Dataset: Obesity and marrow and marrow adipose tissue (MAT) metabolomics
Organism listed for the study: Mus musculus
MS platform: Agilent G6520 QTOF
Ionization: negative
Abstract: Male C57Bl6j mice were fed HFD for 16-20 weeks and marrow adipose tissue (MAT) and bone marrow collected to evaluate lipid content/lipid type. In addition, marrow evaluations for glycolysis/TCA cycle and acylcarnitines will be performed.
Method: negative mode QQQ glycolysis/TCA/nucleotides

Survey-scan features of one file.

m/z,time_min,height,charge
673.335,15.25,5.0e2,-
471.940,15.27,5.0e2,-
473.272,15.28,6.4e2,-
250.978,15.28,5.3e2,-
155.866,15.28,4.0e2,-
338.898,15.30,5.1e2,-
491.265,15.32,4.9e2,-
415.181,15.32,4.3e2,-
112.051,15.32,4.2e2,-
637.325,15.32,4.1e2,-
531.298,15.33,5.9e2,-
458.221,15.33,3.9e2,-
294.890,15.35,7.3e2,-
174.838,15.35,4.0e2,-
214.914,15.38,4.4e2,-
464.269,15.38,4.0e2,-
130.088,15.38,3.7e2,-
661.375,15.40,4.5e2,-
153.868,15.40,4.3e2,-
532.315,15.42,4.7e2,-
447.273,15.42,4.0e2,-
419.216,15.43,5.2e2,-
501.263,15.45,9.0e2,-
449.290,15.45,5.1e2,-
304.062,15.45,4.3e2,-
276.048,15.45,4.2e2,-
416.267,15.45,4.1e2,-
317.093,15.47,6.0e2,-
673.349,15.47,4.6e2,-
637.339,15.47,4.6e2,-
352.857,15.48,6.7e2,-
367.884,15.48,5.0e2,-
727.362,15.48,4.7e2,-
368.881,15.48,4.4e2,-
504.291,15.50,8.6e2,-
502.261,15.50,5.5e2,-
253.016,15.50,5.3e2,-
464.266,15.50,4.0e2,-
358.153,15.50,3.9e2,-
311.903,15.52,8.1e2,-
250.982,15.52,6.5e2,-
490.284,15.52,5.6e2,-
415.177,15.52,4.3e2,-
515.288,15.57,8.9e2,-
132.867,15.57,5.6e2,-
352.861,15.58,8.0e2,-
337.900,15.58,6.2e2,-
316.062,15.58,5.5e2,-
445.239,15.58,4.9e2,-
543.285,15.58,4.6e2,-
440.872,15.58,4.0e2,-
211.931,15.58,3.9e2,-
314.911,15.60,4.5e2,-
491.268,15.60,4.2e2,-
663.343,15.62,5.8e2,-
325.174,15.62,4.9e2,-
235.923,15.62,4.3e2,-
272.886,15.63,7.0e2,-
490.277,15.63,6.9e2,-
485.266,15.63,6.4e2,-
304.064,15.63,5.2e2,-
579.327,15.63,4.3e2,-
665.339,15.63,3.7e2,-
276.048,15.65,5.8e2,-
402.996,15.66,7.1e2,-
637.345,15.66,5.8e2,-
329.095,15.66,5.7e2,-
532.306,15.66,5.3e2,-
697.350,15.66,4.7e2,-
460.235,15.66,4.4e2,-
530.313,15.68,7.8e2,-
311.908,15.68,7.5e2,-
257.931,15.73,6.2e2,-
248.043,15.73,3.8e2,-
517.283,15.76,7.9e2,-
294.893,15.76,7.1e2,-
412.827,15.76,5.1e2,-
282.253,15.76,4.5e2,-
270.899,15.78,8.4e2,-
329.090,15.78,5.1e2,-
637.335,15.78,4.7e2,-
367.065,15.78,4.2e2,-
404.992,15.78,4.1e2,-
661.373,15.80,4.5e2,-
330.921,15.80,4.4e2,-
211.932,15.81,4.2e2,-
212.931,15.81,4.2e2,-
176.045,15.83,7.1e2,-
505.287,15.83,6.4e2,-
502.272,15.83,5.7e2,-
663.339,15.83,5.4e2,-
155.867,15.83,4.6e2,-
325.180,15.83,4.2e2,-
472.254,15.85,6.9e2,-
403.187,15.85,4.4e2,-
341.032,15.86,6.4e2,-
314.906,15.86,5.1e2,-
491.268,15.88,6.0e2,-
419.212,15.88,5.9e2,-
546.315,15.88,4.3e2,-
233.058,15.88,4.0e2,-
289.906,15.90,8.4e2,-
390.251,15.90,4.3e2,-
511.285,15.90,4.0e2,-
490.283,15.91,6.7e2,-
371.869,15.91,5.0e2,-
663.348,15.91,4.9e2,-
136.935,15.91,4.4e2,-
360.140,15.91,3.9e2,-
331.103,15.93,5.9e2,-
227.205,15.93,4.6e2,-
543.283,15.93,3.9e2,-
444.246,15.95,8.6e2,-
136.889,15.95,5.4e2,-
545.293,15.95,3.9e2,-
388.137,15.96,4.5e2,-
472.250,15.98,7.6e2,-
335.905,15.98,5.9e2,-
665.333,16.00,3.8e2,-
412.821,16.01,3.9e2,-
311.903,16.03,7.1e2,-
637.337,16.03,6.0e2,-
367.886,16.05,5.5e2,-
447.265,16.05,5.0e2,-
201.799,16.05,4.4e2,-
661.368,16.05,4.1e2,-
289.910,16.06,8.8e2,-
530.314,16.06,7.4e2,-
534.809,16.06,3.7e2,-
119.032,16.08,5.0e2,-
168.990,16.10,5.6e2,-
329.095,16.10,4.9e2,-
331.108,16.10,4.8e2,-
447.260,16.10,4.6e2,-
153.869,16.11,5.6e2,-
527.279,16.11,4.7e2,-
514.293,16.11,4.0e2,-
505.279,16.15,6.6e2,-
347.090,16.15,5.1e2,-
491.276,16.15,4.2e2,-
172.836,16.15,4.2e2,-
398.862,16.15,3.9e2,-
529.297,16.16,8.5e2,-
293.894,16.16,8.0e2,-
397.865,16.16,4.2e2,-
348.872,16.18,7.9e2,-
136.892,16.18,6.6e2,-
402.995,16.18,6.0e2,-
180.991,16.18,4.4e2,-
471.264,16.18,4.1e2,-
529.289,16.20,7.6e2,-
531.305,16.20,5.1e2,-
516.286,16.20,5.0e2,-
544.301,16.20,4.4e2,-
486.252,16.21,6.8e2,-
418.230,16.21,5.4e2,-
546.324,16.21,4.4e2,-
130.087,16.21,4.2e2,-
211.933,16.21,4.1e2,-
471.943,16.21,4.1e2,-
663.345,16.23,5.8e2,-
527.281,16.23,5.8e2,-
449.295,16.26,5.4e2,-
460.230,16.26,5.0e2,-
325.170,16.31,7.9e2,-
176.045,16.31,6.7e2,-
388.134,16.31,5.3e2,-
663.353,16.31,4.5e2,-
474.258,16.31,4.4e2,-
130.992,16.33,8.0e2,-
671.334,16.33,6.8e2,-
372.866,16.33,5.4e2,-
316.062,16.33,4.6e2,-
311.169,16.33,4.0e2,-
445.237,16.34,6.0e2,-
460.233,16.34,5.2e2,-
636.358,16.34,4.6e2,-
444.241,16.36,9.0e2,-
517.276,16.36,8.1e2,-
671.341,16.38,6.9e2,-
331.102,16.38,4.7e2,-
579.327,16.38,3.7e2,-
412.828,16.39,4.8e2,-
697.344,16.39,4.5e2,-
446.243,16.39,4.0e2,-
661.379,16.39,3.8e2,-
474.250,16.41,6.1e2,-
358.158,16.41,5.1e2,-
401.199,16.41,4.1e2,-
421.222,16.43,5.4e2,-
325.176,16.43,5.1e2,-
227.202,16.43,4.9e2,-
485.271,16.44,5.8e2,-
464.266,16.46,5.3e2,-
434.294,16.46,4.3e2,-
502.273,16.48,6.2e2,-
473.267,16.48,5.6e2,-
471.255,16.48,5.2e2,-
313.907,16.48,4.8e2,-
347.088,16.48,4.8e2,-
